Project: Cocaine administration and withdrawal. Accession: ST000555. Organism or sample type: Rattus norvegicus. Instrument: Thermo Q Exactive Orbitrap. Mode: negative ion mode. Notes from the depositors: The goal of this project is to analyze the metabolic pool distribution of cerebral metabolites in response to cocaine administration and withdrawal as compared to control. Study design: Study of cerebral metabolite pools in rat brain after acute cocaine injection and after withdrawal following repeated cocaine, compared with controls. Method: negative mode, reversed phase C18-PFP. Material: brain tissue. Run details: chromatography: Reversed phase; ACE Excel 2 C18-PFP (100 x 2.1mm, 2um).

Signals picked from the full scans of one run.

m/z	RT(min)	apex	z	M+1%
978.4	1.10	3.0e4	-	-
230.2	1.10	2.1e4	1	20
262.1	1.10	9.9e3	-	-
926.2	1.10	8.8e3	-	-
625.1	1.10	6.9e3	-	-
215.1	1.10	6.0e3	-	-
212.1	1.10	5.7e3	-	-
245.1	1.11	4.1e4	1	18
394.1	1.11	1.9e4	1	22
376.2	1.11	1.7e4	-	-
217.0	1.11	1.2e4	-	-
145.0	1.11	1.1e4	-	-
872.9	1.11	9.2e3	1	49
402.2	1.11	5.7e3	-	-
253.1	1.13	2.8e4	-	-
121.0	1.13	2.4e4	-	-
271.1	1.13	1.4e4	-	-
347.1	1.13	1.2e4	-	-
791.6	1.13	6.5e3	-	-
377.2	1.14	2.9e4	1	7
242.0	1.14	2.0e4	-	-
791.3	1.14	8.0e3	-	-
366.8	1.15	1.1e4	1	30
413.2	1.15	2.2e4	-	-
254.1	1.15	1.9e4	-	-
767.1	1.15	1.1e4	-	-
362.1	1.16	1.2e4	-	-
849.1	1.16	6.1e3	-	-
251.1	1.19	5.9e3	1	25
355.1	1.20	8.7e3	1	30
632.1	1.20	7.1e3	1	17
286.0	1.21	1.4e4	-	-
233.0	1.21	1.2e4	1	7
767.1	1.21	9.1e3	-	-
577.3	1.22	1.3e4	1	30
170.1	1.22	9.6e3	-	-
276.1	1.22	2.2e4	-	-
161.1	1.23	8.9e3	-	-
542.1	1.23	7.3e3	1	43
553.0	1.23	7.1e3	-	-
